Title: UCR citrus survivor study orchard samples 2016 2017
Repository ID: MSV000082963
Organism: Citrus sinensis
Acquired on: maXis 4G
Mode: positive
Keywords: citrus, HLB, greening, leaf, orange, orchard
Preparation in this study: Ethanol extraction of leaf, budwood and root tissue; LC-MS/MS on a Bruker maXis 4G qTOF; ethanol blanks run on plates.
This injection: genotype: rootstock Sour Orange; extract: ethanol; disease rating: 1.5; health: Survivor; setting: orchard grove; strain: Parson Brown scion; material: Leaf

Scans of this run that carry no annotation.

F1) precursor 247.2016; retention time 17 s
81.0332 (7), 84.0430 (8), 95.0139 (8), 96.0432 (9), 99.0433 (9), 104.1074 (84), 105.1099 (15), 113.0200 (11), 116.0608 (9), 119.0425 (7), 124.0378 (7), 126.0506 (8), 127.0212 (13), 131.0936 (16), 131.9722 (7), 134.0231 (8), 138.0545 (27), 144.0622 (8), 144.1069 (24), 146.0464 (9), 147.0757 (9), 153.0290 (8), 158.0278 (11), 159.0465 (10), 174.0416 (100), 175.0369 (22), 183.0748 (8), 187.1000 (7), 189.0700 (9), 197.0254 (12), 200.0492 (8), 200.9870 (10), 203.0696 (11), 225.1144 (9), 228.0482 (32), 245.1409 (9)

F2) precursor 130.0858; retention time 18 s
84.0811 (15), 130.0856 (100)

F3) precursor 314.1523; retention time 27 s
99.0500 (23), 105.0289 (7), 111.0073 (9), 111.0523 (9), 117.0512 (19), 135.0639 (33), 139.0936 (9), 142.9746 (9), 149.0588 (100), 150.0635 (22), 151.0954 (9), 174.9456 (8), 191.0322 (9), 202.0138 (4), 207.0173 (19), 216.9658 (11), 219.0524 (13), 229.7637 (7), 246.0265 (5), 258.9525 (14), 294.9215 (8), 296.9365 (8), 305.0224 (5), 306.9255 (8), 310.0490 (7)

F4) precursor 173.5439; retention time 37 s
93.0715 (9), 97.0282 (12), 99.0018 (10), 116.9775 (5), 118.0241 (10), 119.0173 (13), 131.9292 (4), 132.0079 (6), 133.0994 (9), 137.0246 (13), 138.9630 (8), 141.0309 (12), 142.0176 (7), 148.0369 (14), 148.9832 (7), 152.0331 (8), 153.0293 (8), 153.8219 (10), 156.9738 (9), 158.9989 (6), 161.0192 (10), 161.0415 (9), 162.0341 (19), 162.1209 (10), 171.0413 (100)

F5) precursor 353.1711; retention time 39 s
90.9486 (12), 105.0183 (11), 112.0751 (12), 119.0459 (15), 127.0365 (18), 131.9948 (13), 132.0820 (15), 138.0490 (10), 148.0755 (46), 151.0265 (11), 158.9971 (12), 160.0742 (35), 161.0791 (10), 170.9554 (10), 173.1366 (9), 177.0608 (11), 203.0207 (13), 206.9921 (15), 217.0439 (20), 226.8666 (9), 229.0623 (13), 232.9288 (10), 243.9905 (9), 263.0486 (12), 283.0056 (9), 311.0316 (12), 311.1447 (16), 314.8889 (10), 322.1326 (21), 331.3865 (9), 332.9005 (27), 349.0651 (11), 351.0398 (11), 351.1177 (11), 351.2906 (11), 353.1662 (100)

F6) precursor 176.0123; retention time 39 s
106.9929 (41), 124.9856 (48), 125.0031 (24), 129.9793 (17), 132.0046 (41), 133.9765 (46), 138.9591 (44), 156.9653 (40), 158.0009 (44), 160.0766 (30), 161.0778 (33), 172.9626 (44), 176.0099 (100)

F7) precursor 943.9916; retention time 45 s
243.0467 (10), 289.1198 (9), 322.0027 (4), 335.1075 (7), 399.1302 (5), 434.8052 (7), 441.0415 (6), 475.9232 (5), 519.1090 (8), 530.1241 (5), 572.9666 (8), 590.5571 (10), 618.2764 (11), 664.8569 (7), 678.8758 (6), 697.4002 (8), 700.7746 (11), 727.8652 (4), 732.7293 (7), 758.6596 (5), 782.3853 (15), 803.2823 (7), 851.1281 (7), 943.9931 (100)

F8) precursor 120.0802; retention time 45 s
78.9827 (7), 84.9607 (10), 96.9973 (5), 103.0549 (15), 120.0787 (100)

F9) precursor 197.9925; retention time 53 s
84.9586 (7), 95.0839 (6), 97.0003 (11), 106.9889 (6), 151.0252 (4), 156.9635 (6), 158.0016 (6), 161.0101 (6), 161.0450 (8), 162.9386 (6), 172.9408 (6), 174.9770 (100), 175.9762 (7), 176.0518 (8), 176.9695 (12), 181.9930 (6), 182.9647 (6), 183.0205 (7), 192.9782 (28), 193.9822 (6), 194.9949 (11)

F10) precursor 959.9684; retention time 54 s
229.0514 (6), 274.9342 (7), 337.0970 (11), 341.9445 (7), 357.0898 (5), 453.9602 (8), 504.7787 (12), 507.4907 (9), 519.0029 (12), 543.9592 (7), 546.9680 (6), 581.8663 (9), 584.9338 (11), 602.0591 (9), 607.0810 (9), 624.6159 (11), 645.2808 (5), 670.2194 (8), 677.9639 (9), 725.3069 (6), 736.6772 (6), 769.3228 (11), 783.5344 (6), 790.9689 (9), 791.9698 (6), 798.6476 (6), 801.1898 (7), 817.2200 (7), 851.9240 (9), 858.8624 (11), 888.6382 (7), 906.4503 (14), 922.0109 (75), 927.5234 (7), 957.9769 (15), 959.9584 (100)

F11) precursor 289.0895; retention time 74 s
105.0316 (5), 109.0235 (6), 125.0581 (6), 130.0745 (8), 131.8275 (9), 132.9623 (10), 138.9368 (6), 169.0523 (11), 174.9936 (6), 202.9033 (5), 204.0709 (8), 206.0514 (9), 212.0579 (8), 213.0364 (10), 224.9893 (10), 227.9526 (10), 229.0858 (35), 230.1357 (8), 233.0213 (9), 235.0195 (11), 244.1113 (7), 245.0971 (9), 246.0513 (6), 249.8652 (7), 251.0735 (9), 252.0685 (11), 252.9832 (9), 259.9586 (7), 264.9822 (8), 265.0770 (8), 272.0204 (6), 273.0874 (6), 276.9995 (7), 279.0850 (7), 285.0134 (16), 289.0902 (100)

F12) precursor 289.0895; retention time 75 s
79.0690 (6), 83.0471 (7), 127.0391 (12), 130.0916 (8), 140.0680 (5), 146.9969 (7), 149.0249 (7), 150.0884 (5), 158.9979 (5), 159.0238 (7), 180.9589 (5), 187.0197 (8), 189.1307 (5), 190.0476 (7), 195.1052 (6), 199.0574 (5), 202.0622 (6), 213.0049 (9), 222.0589 (5), 229.0785 (19), 236.9540 (6), 237.0261 (6), 237.0652 (6), 243.0487 (10), 243.1071 (11), 247.0901 (9), 251.0691 (13), 258.0800 (7), 259.0522 (5), 268.3163 (7), 271.0731 (10), 272.9283 (9), 283.0959 (7), 285.0150 (11), 285.0640 (6), 289.0884 (100)

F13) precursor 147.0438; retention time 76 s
91.0523 (6), 105.0349 (5), 112.0311 (10), 116.0101 (11), 119.0453 (15), 128.1154 (4), 128.9546 (8), 130.0056 (5), 130.0879 (6), 136.0398 (8), 147.0468 (100)

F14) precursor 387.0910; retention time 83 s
85.0303 (3), 105.0330 (5), 107.0490 (7), 110.0597 (3), 110.9730 (5), 121.0352 (4), 125.0565 (3), 145.0271 (15), 145.0508 (6), 147.0441 (4), 149.9025 (2), 163.0224 (2), 163.0649 (3), 177.0551 (100), 178.0566 (7), 209.1594 (5), 237.0629 (3), 244.0525 (4), 245.0641 (3), 254.0694 (3), 271.0403 (6), 289.0470 (6), 300.0285 (3), 301.0844 (3), 316.0493 (3), 319.1612 (3), 325.0067 (4), 327.1537 (2), 339.0371 (2), 343.0999 (4), 357.0296 (3), 366.8615 (3), 372.1719 (3), 380.1340 (3), 385.1309 (9), 387.0863 (53)

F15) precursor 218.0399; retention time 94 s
98.9751 (12), 99.9795 (2), 105.0331 (100), 106.0383 (8), 106.9117 (2), 114.9669 (4), 115.0550 (2), 128.9863 (3), 129.9776 (2), 144.0759 (9), 150.9902 (3), 158.9975 (14), 159.0650 (3), 172.0715 (3), 173.0854 (9), 174.0850 (2), 174.9920 (6), 175.0428 (2), 177.0092 (17), 186.0203 (2), 190.9908 (2), 193.0040 (4), 194.9975 (2), 195.0215 (3), 200.0705 (7), 206.9800 (6), 207.0315 (2), 211.0057 (4)

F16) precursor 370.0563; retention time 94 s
87.0081 (3), 98.9722 (4), 105.0324 (14), 117.0328 (8), 127.0385 (4), 131.0988 (4), 135.1195 (3), 145.0296 (22), 146.0289 (5), 149.0529 (6), 150.0707 (3), 157.0791 (3), 168.9781 (4), 171.1342 (6), 174.9896 (3), 177.0532 (100), 178.0598 (12), 193.0049 (4), 197.0067 (4), 197.9947 (3), 202.0150 (3), 203.0516 (3), 205.1394 (3), 216.0292 (3), 248.9937 (5), 249.0680 (4), 285.0192 (9), 290.9926 (3), 292.0030 (3), 296.9937 (3), 302.1416 (3), 327.1530 (3), 333.1228 (3), 352.3936 (3), 353.0240 (4), 353.0936 (3)

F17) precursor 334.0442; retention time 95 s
90.0322 (4), 95.0467 (5), 105.0330 (100), 106.0381 (11), 123.0416 (9), 129.0183 (8), 141.1259 (9), 149.0599 (20), 150.0621 (8), 153.1192 (3), 154.1216 (8), 158.9946 (5), 171.1383 (13), 172.1300 (21), 177.0554 (3), 186.9958 (3), 188.0704 (5), 195.0693 (5), 197.0132 (7), 215.0240 (4), 229.1994 (5), 243.0488 (4), 251.0595 (10), 257.0317 (8), 261.0104 (4), 267.0006 (6), 270.9529 (3), 285.0107 (5), 286.0266 (4), 297.0549 (31), 298.0742 (6), 309.0159 (6), 309.9701 (4), 316.0945 (5), 327.0204 (5), 334.0418 (4)

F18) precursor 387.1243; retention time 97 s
124.0231 (3), 127.0364 (4), 133.0685 (3), 139.0688 (4), 145.0284 (16), 147.0568 (4), 168.0606 (3), 177.0016 (4), 177.0537 (100), 178.0573 (7), 188.0713 (3), 203.0413 (4), 207.0665 (4), 207.1447 (5), 208.0641 (4), 220.0068 (3), 225.0500 (3), 225.1558 (3), 227.0557 (3), 243.9308 (3), 246.1049 (4), 261.0237 (3), 266.1027 (3), 273.0140 (3), 285.0838 (3), 294.9989 (4), 301.1205 (3), 303.0616 (3), 303.1083 (8), 332.0715 (3), 343.1344 (12), 368.1095 (3), 370.1878 (3), 385.1454 (7), 385.2525 (4), 387.1296 (33)

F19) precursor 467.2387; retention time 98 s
83.0507 (3), 127.0369 (4), 139.0423 (2), 149.0556 (2), 160.0767 (12), 177.0562 (2), 178.0542 (3), 178.0848 (3), 183.0788 (2), 195.0671 (3), 202.0840 (4), 220.1169 (2), 221.0023 (2), 227.0853 (3), 245.1062 (2), 247.1059 (2), 264.1062 (4), 267.1966 (3), 269.0257 (2), 287.0451 (2), 288.0450 (2), 311.0295 (2), 339.0604 (2), 374.2326 (2), 376.1189 (2), 385.8850 (2), 398.9417 (2), 419.0867 (2), 443.0461 (4), 446.0776 (2), 446.9581 (3), 461.0582 (2), 465.1598 (2), 465.1909 (5), 465.2221 (2), 467.2401 (100)

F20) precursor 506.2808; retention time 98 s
85.0306 (3), 89.0599 (13), 105.0350 (4), 112.0777 (4), 127.0386 (4), 133.0862 (29), 134.0885 (6), 136.0389 (3), 137.0608 (4), 141.0622 (3), 158.0777 (6), 177.0529 (10), 177.1146 (6), 196.1438 (4), 213.0366 (3), 221.0859 (3), 221.1380 (3), 229.0855 (5), 245.0804 (4), 261.1411 (3), 265.2840 (3), 281.0839 (4), 289.1229 (3), 327.1997 (100), 328.2032 (10), 329.1943 (3), 341.1713 (3), 349.1840 (5), 414.9539 (3), 423.1767 (3), 453.0752 (3), 464.1276 (3), 465.2001 (7), 500.3472 (3), 503.1772 (3), 506.2852 (51)

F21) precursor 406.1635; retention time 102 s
113.0423 (6), 116.0177 (12), 122.0984 (8), 123.0831 (8), 130.0476 (10), 144.0116 (14), 145.0277 (16), 145.0714 (10), 156.0805 (11), 156.1004 (7), 157.0594 (7), 159.0829 (13), 162.0216 (86), 163.0206 (8), 174.0957 (26), 176.1104 (10), 177.0532 (63), 179.0485 (22), 199.0391 (11), 216.0682 (13), 224.1309 (7), 225.1469 (13), 233.0251 (17), 259.1106 (100), 260.1147 (21), 261.1070 (13), 262.1093 (30), 263.1118 (15), 270.0855 (7), 277.1185 (10), 279.1363 (54), 285.1307 (8), 331.1330 (10), 333.1492 (8), 334.1452 (7), 406.1660 (90)

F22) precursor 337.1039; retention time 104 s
83.0913 (4), 96.0918 (6), 127.0399 (4), 147.0412 (6), 153.0690 (4), 161.0968 (4), 168.0721 (4), 183.0789 (5), 184.0546 (4), 191.9633 (5), 203.1066 (4), 213.1071 (3), 214.0262 (4), 214.0940 (5), 227.0688 (3), 239.0060 (3), 239.0480 (5), 247.1290 (7), 249.0663 (6), 251.1315 (4), 258.0402 (5), 267.0095 (4), 267.0529 (6), 283.1170 (6), 283.9947 (4), 287.0652 (3), 289.0546 (7), 295.0594 (5), 295.1155 (4), 303.0462 (3), 312.9230 (5), 317.0631 (9), 317.9309 (4), 318.0693 (10), 330.9313 (4), 337.1085 (100)

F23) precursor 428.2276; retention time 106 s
105.0690 (5), 127.0398 (6), 128.0687 (40), 129.0742 (5), 137.0586 (5), 141.0430 (5), 142.0849 (20), 143.0572 (5), 149.0673 (6), 150.0750 (19), 159.1184 (6), 160.1458 (5), 177.0524 (15), 188.0920 (100), 189.0921 (7), 222.1142 (12), 224.1488 (5), 247.0945 (6), 251.1217 (5), 252.0850 (5), 263.1083 (6), 265.0428 (7), 268.0625 (5), 287.0458 (8), 292.0319 (5), 295.1176 (17), 297.0566 (5), 322.0244 (5), 332.0419 (5), 366.2225 (6), 383.1323 (5), 385.1447 (7), 387.1563 (6), 410.2126 (6), 411.2254 (15), 428.2282 (74)

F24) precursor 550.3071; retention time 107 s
84.0559 (6), 89.0584 (18), 116.0729 (7), 127.0380 (15), 133.0845 (36), 167.0701 (7), 176.0476 (6), 177.0493 (16), 177.1087 (15), 178.9586 (6), 182.0993 (6), 183.0856 (7), 185.0358 (6), 207.0599 (11), 244.1237 (6), 259.0924 (6), 283.1654 (6), 285.0575 (6), 291.0922 (7), 293.0529 (8), 313.0413 (6), 338.7595 (6), 339.0928 (8), 368.1217 (7), 371.1939 (9), 371.2289 (47), 372.2285 (14), 379.0908 (6), 385.2049 (6), 393.2012 (13), 413.1989 (8), 413.7623 (8), 511.2267 (8), 526.9909 (12), 548.2512 (6), 550.3044 (100)

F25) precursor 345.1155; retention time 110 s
85.0297 (7), 95.0486 (5), 97.0648 (4), 113.0235 (5), 125.0600 (4), 134.1025 (4), 137.0973 (5), 150.0971 (4), 162.0326 (4), 163.1046 (10), 177.0047 (3), 187.0588 (4), 196.0464 (4), 203.0489 (3), 203.0929 (4), 209.0882 (5), 215.0180 (4), 215.0720 (5), 229.0914 (4), 234.9892 (4), 243.1872 (12), 255.0117 (8), 256.0833 (5), 275.0960 (4), 278.0069 (5), 280.0985 (5), 284.3024 (5), 285.1063 (4), 301.1205 (10), 301.1425 (7), 312.0974 (4), 327.1702 (3), 328.1064 (4), 337.3396 (4), 343.1719 (5), 345.1127 (100)

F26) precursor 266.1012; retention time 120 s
84.0472 (9), 91.0537 (24), 93.0719 (11), 98.9764 (10), 103.0557 (10), 109.0438 (12), 116.9831 (10), 121.0960 (16), 130.0477 (100), 131.0527 (18), 143.0882 (8), 148.0610 (61), 155.0963 (9), 159.0426 (12), 160.9707 (10), 161.0043 (11), 175.0379 (10), 176.0135 (12), 186.0792 (10), 194.0683 (12), 199.0144 (9), 203.0249 (9), 214.0204 (10), 224.8844 (9), 231.0937 (13), 232.0576 (9), 232.9955 (8), 237.9461 (10), 243.0431 (14), 248.0849 (20), 249.0827 (9), 254.0325 (18), 256.0791 (11), 260.0622 (9), 261.0039 (10), 266.0989 (60)

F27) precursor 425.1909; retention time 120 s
87.0027 (4), 130.0586 (5), 143.0176 (4), 145.0340 (4), 147.0895 (8), 147.9661 (4), 160.0977 (5), 179.0375 (5), 181.0169 (4), 189.0979 (4), 193.1216 (5), 194.0573 (5), 241.0381 (4), 243.1063 (4), 245.1402 (4), 271.1208 (5), 281.1443 (5), 284.0940 (4), 287.1120 (4), 293.0289 (3), 297.1001 (6), 300.0768 (5), 304.0755 (4), 325.9642 (3), 344.0807 (9), 355.0301 (6), 356.1147 (4), 365.1448 (6), 379.0196 (5), 380.0342 (4), 382.1762 (5), 407.1428 (4), 415.1741 (5), 423.0802 (7), 423.1501 (12), 425.1918 (100)

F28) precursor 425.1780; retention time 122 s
117.0357 (5), 117.0528 (4), 121.0620 (7), 121.1051 (5), 129.0411 (5), 129.0537 (4), 136.0234 (5), 147.0457 (6), 158.0916 (5), 175.1056 (3), 177.0546 (11), 179.0447 (7), 203.0524 (19), 205.0307 (3), 218.1109 (3), 245.1187 (11), 246.0829 (4), 246.1173 (4), 247.0512 (4), 274.0784 (4), 284.1730 (3), 294.1437 (4), 311.2000 (4), 314.0006 (4), 325.9917 (4), 332.0595 (4), 334.1068 (4), 336.2590 (7), 358.0903 (7), 391.0792 (4), 397.1016 (3), 399.1612 (5), 414.6638 (4), 422.8994 (5), 423.0888 (20), 425.1786 (100)

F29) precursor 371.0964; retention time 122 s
103.9788 (5), 118.0652 (5), 136.0802 (7), 145.0319 (5), 147.0625 (7), 177.0092 (10), 179.0677 (9), 207.0674 (12), 208.0021 (5), 211.0418 (6), 215.0295 (9), 221.2001 (6), 230.0365 (12), 237.0264 (7), 245.0412 (25), 251.0319 (7), 260.8864 (9), 271.0453 (21), 272.0457 (10), 281.0511 (39), 290.0575 (15), 302.0782 (6), 316.0795 (8), 318.0705 (5), 319.9197 (6), 326.0662 (6), 327.0883 (8), 331.9515 (6), 332.0667 (97), 333.0703 (8), 341.0679 (7), 350.0779 (10), 352.1275 (9), 361.1386 (6), 362.1063 (10), 371.0951 (100)

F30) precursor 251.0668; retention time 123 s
85.0525 (7), 95.0813 (11), 120.0794 (38), 128.0491 (10), 138.0650 (13), 145.1028 (15), 146.0621 (28), 147.0578 (9), 161.0569 (7), 174.9718 (7), 176.0236 (15), 177.0546 (8), 186.0926 (12), 187.0099 (17), 188.0703 (60), 189.0708 (8), 195.0321 (9), 196.0487 (9), 199.1024 (12), 200.0489 (7), 202.0349 (13), 202.1525 (7), 203.1768 (13), 206.0803 (100), 206.9756 (10), 207.0842 (12), 210.9980 (8), 212.2331 (11), 216.9501 (9), 222.0524 (13), 226.9534 (8), 234.0762 (16), 234.9519 (15), 237.0206 (10), 242.0450 (10), 247.0045 (11)
